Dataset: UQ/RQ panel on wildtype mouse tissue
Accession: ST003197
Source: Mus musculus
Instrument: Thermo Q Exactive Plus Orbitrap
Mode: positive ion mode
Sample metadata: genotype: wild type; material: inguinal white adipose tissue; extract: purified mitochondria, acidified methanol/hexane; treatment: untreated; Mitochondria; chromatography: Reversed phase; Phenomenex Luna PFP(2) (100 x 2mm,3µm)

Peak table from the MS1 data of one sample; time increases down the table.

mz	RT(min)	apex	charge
663.5	10.14	8.5e4	-
605.5	10.14	2.6e4	1
758.6	10.15	3.4e4	1
928.8	10.15	3.1e4	-
837.5	10.15	1.9e4	-
744.6	10.15	1.7e4	-
612.2	10.15	1.5e4	-
815.7	10.15	1.4e4	-
836.5	10.16	3.1e4	-
603.5	10.16	2.3e4	-
663.5	10.16	9.6e4	-
815.7	10.16	1.5e4	-
627.5	10.16	1.8e4	-
758.6	10.17	3.4e4	-
611.2	10.18	1.7e4	-
928.8	10.18	3.5e4	-
749.5	10.19	1.5e4	-
761.6	10.19	6.4e4	-
603.5	10.19	2.1e4	-
605.5	10.19	2.8e4	-
836.5	10.20	3.2e4	-
759.2	10.20	2.4e4	-
929.8	10.22	2.2e4	-
610.2	10.22	2.7e4	-
761.6	10.22	6.3e4	-
603.5	10.22	1.7e4	-
692.5	10.23	1.4e4	-
758.6	10.23	3.5e4	-
815.7	10.23	1.6e4	1
928.8	10.23	2.8e4	-
627.5	10.23	1.8e4	-
900.7	10.24	2.1e4	-
663.5	10.24	9.9e4	-
761.6	10.25	6.5e4	-
834.6	10.25	4.9e4	-
605.5	10.25	2.9e4	-
758.6	10.26	3.9e4	-
664.5	10.26	6.0e4	-
680.5	10.27	2.8e4	-
761.6	10.28	6.2e4	-
663.5	10.30	1.0e5	1
734.6	10.30	6.2e4	-
605.5	10.30	3.0e4	-
761.6	10.30	6.5e4	-
603.5	10.30	1.9e4	-
663.5	10.30	1.0e5	-
807.6	10.30	1.7e4	-
815.7	10.31	1.5e4	-
836.5	10.31	3.4e4	-
610.2	10.31	2.9e4	-
928.8	10.32	3.2e4	-
603.5	10.32	1.8e4	-
766.6	10.32	2.6e4	-
764.5	10.32	1.6e4	-
834.6	10.33	4.5e4	-
606.6	10.33	1.4e4	-
928.8	10.34	3.0e4	-
610.2	10.35	2.6e4	-
815.7	10.35	1.7e4	-
761.6	10.35	6.6e4	-
818.6	10.35	1.5e4	-
612.2	10.35	1.4e4	-
603.5	10.35	1.9e4	-
611.2	10.36	1.6e4	-
836.5	10.36	3.1e4	-
761.6	10.37	6.6e4	-
758.6	10.37	3.2e4	-
815.7	10.38	1.8e4	-
836.5	10.38	3.0e4	1
664.5	10.38	7.1e4	-
734.6	10.39	6.1e4	-
610.2	10.40	3.0e4	-
806.6	10.41	3.0e4	-
620.4	10.41	2.1e4	-
928.8	10.41	3.3e4	-
610.2	10.41	3.1e4	-
612.2	10.41	1.5e4	-
664.5	10.42	6.8e4	-
761.6	10.44	6.4e4	-
610.2	10.46	2.4e4	-
928.8	10.46	3.0e4	-
758.6	10.46	3.4e4	-
815.7	10.46	1.6e4	-
610.2	10.46	2.8e4	-
605.5	10.48	2.7e4	-
815.7	10.48	1.6e4	-
681.5	10.48	1.5e4	-
611.2	10.48	1.7e4	-
603.5	10.49	2.0e4	1
761.6	10.49	6.5e4	-
761.6	10.50	6.9e4	-
836.5	10.50	2.9e4	-
610.2	10.51	2.8e4	-
837.5	10.51	1.9e4	-
928.8	10.51	2.9e4	-
836.5	10.52	3.1e4	-
605.5	10.52	2.6e4	-
836.5	10.53	2.8e4	-
815.7	10.53	1.4e4	-
610.2	10.53	2.9e4	-
612.2	10.53	1.5e4	1
610.2	10.54	2.4e4	-
815.7	10.54	1.5e4	-
603.5	10.54	1.5e4	-
749.5	10.54	1.4e4	-
664.5	10.55	7.2e4	-
766.6	10.55	2.6e4	-
610.2	10.56	2.6e4	-
605.5	10.56	2.4e4	-
928.8	10.56	3.0e4	-
761.6	10.58	6.4e4	-
836.5	10.58	3.0e4	-
603.5	10.58	1.9e4	-
761.6	10.58	6.7e4	-
611.2	10.58	1.5e4	-
605.5	10.59	2.3e4	-
761.6	10.60	6.4e4	-
758.6	10.60	3.5e4	-
610.2	10.60	2.7e4	-
815.7	10.60	1.6e4	-
612.2	10.61	1.5e4	-
605.5	10.61	2.6e4	-
767.6	10.61	1.4e4	-
664.5	10.62	7.5e4	-
734.6	10.62	6.0e4	-
610.2	10.62	2.5e4	-
627.5	10.63	1.6e4	-
610.2	10.63	2.6e4	-
664.5	10.64	7.4e4	-
664.5	10.66	7.2e4	-
605.5	10.66	2.2e4	-
928.8	10.67	2.8e4	-
610.2	10.67	2.6e4	-
603.5	10.67	1.8e4	-
680.5	10.69	3.6e4	-
664.5	10.70	7.9e4	-
610.2	10.70	2.6e4	-
605.5	10.70	2.3e4	-
761.6	10.70	6.5e4	-
734.6	10.71	5.8e4	-
815.7	10.71	1.7e4	-
611.2	10.72	1.8e4	-
664.5	10.73	7.8e4	-
761.6	10.74	6.5e4	-
815.7	10.74	1.7e4	-
761.6	10.75	6.8e4	-
605.5	10.77	2.4e4	1
664.5	10.78	7.6e4	-
761.6	10.78	6.4e4	-
928.8	10.78	2.8e4	-
664.5	10.79	7.6e4	-
605.5	10.79	2.1e4	-
680.5	10.79	3.2e4	-
815.7	10.79	1.5e4	-
610.2	10.80	2.8e4	-
664.5	10.81	7.7e4	-
761.6	10.81	6.4e4	-
603.5	10.81	1.7e4	1
605.5	10.81	2.5e4	-
837.5	10.81	1.7e4	-
680.5	10.83	2.8e4	-
605.5	10.85	2.2e4	-
734.6	10.86	5.7e4	-
900.7	10.86	1.8e4	-
815.7	10.86	1.5e4	-
786.6	10.87	2.4e4	1
789.6	10.87	1.3e4	-
611.2	10.87	1.8e4	-
603.5	10.87	1.7e4	-
605.5	10.88	2.1e4	-
684.2	10.88	4.2e4	-
708.5	10.88	3.4e4	-
758.6	10.88	3.4e4	-
836.5	10.88	3.3e4	-
680.5	10.88	3.2e4	-
664.5	10.88	8.0e4	-
834.6	10.89	3.7e4	-
681.5	10.89	1.8e4	-
680.5	10.90	3.2e4	-
605.5	10.91	2.0e4	-
761.6	10.92	6.1e4	-
603.5	10.92	1.8e4	1
664.5	10.92	7.7e4	-
834.6	10.92	3.2e4	-
758.6	10.93	2.5e4	-
815.7	10.93	1.4e4	-
603.5	10.93	2.3e4	-
928.8	10.94	2.7e4	-
611.2	10.94	1.6e4	-
610.2	10.95	2.6e4	-
758.6	10.95	2.8e4	-
611.2	10.95	1.7e4	-
664.5	10.96	7.4e4	-
605.5	10.96	1.8e4	1
605.5	10.97	1.9e4	-
664.5	10.97	7.4e4	-
834.6	10.99	3.2e4	-
760.2	11.01	2.2e4	-
664.5	11.03	7.5e4	-
834.6	11.03	3.1e4	-
928.8	11.04	2.4e4	-
761.6	11.04	5.9e4	-
603.5	11.05	1.3e4	-
758.6	11.05	2.8e4	-
761.6	11.05	5.9e4	-
928.8	11.06	2.4e4	-
815.7	11.07	1.5e4	-
758.6	11.07	2.8e4	-
664.5	11.08	7.5e4	-
605.5	11.08	2.1e4	-
611.2	11.08	1.5e4	-
758.6	11.10	2.6e4	-
815.7	11.10	1.4e4	-
761.6	11.10	6.1e4	-
900.7	11.10	1.7e4	-
815.7	11.11	1.5e4	-
664.5	11.12	7.8e4	-
605.5	11.12	2.0e4	1
664.5	11.13	7.0e4	-
758.6	11.13	2.9e4	-
664.5	11.14	7.5e4	-
603.5	11.14	1.6e4	-
834.6	11.15	3.4e4	-
664.5	11.15	7.6e4	-
928.8	11.15	2.6e4	-
610.2	11.16	2.7e4	-
815.7	11.16	1.5e4	-
758.6	11.16	2.8e4	-
605.5	11.17	1.9e4	1
664.5	11.18	7.8e4	-
605.5	11.18	1.9e4	-
603.5	11.20	1.5e4	-
761.6	11.20	6.5e4	-
605.5	11.21	2.1e4	-
815.7	11.22	1.4e4	-
761.6	11.23	6.0e4	-
605.5	11.23	1.8e4	-
603.5	11.24	1.4e4	-
761.6	11.25	6.4e4	-
808.6	11.25	1.8e4	-
603.5	11.25	1.5e4	1
836.5	11.26	3.0e4	-
815.7	11.26	1.5e4	-
928.8	11.26	2.8e4	-
761.6	11.26	6.2e4	-
603.5	11.28	1.4e4	-
605.5	11.29	2.1e4	-
761.6	11.30	6.0e4	-
928.8	11.30	2.5e4	-
815.7	11.30	1.5e4	-
664.5	11.31	8.2e4	-
611.2	11.31	1.6e4	-
610.2	11.31	2.4e4	-
603.5	11.31	1.5e4	-
761.6	11.33	6.4e4	-
605.5	11.33	2.0e4	-
664.5	11.34	7.8e4	-
758.6	11.35	3.0e4	-
815.7	11.35	1.5e4	-
605.5	11.37	2.0e4	-
603.5	11.37	1.6e4	-
761.6	11.37	6.0e4	-
664.5	11.39	7.7e4	-
605.5	11.40	2.0e4	1
761.6	11.41	6.1e4	-
758.6	11.41	2.8e4	-
815.7	11.41	1.6e4	-
836.5	11.42	3.0e4	-
761.6	11.44	6.5e4	-
603.5	11.44	1.6e4	1
834.6	11.45	3.6e4	-
664.5	11.46	8.1e4	-
761.6	11.46	6.8e4	-
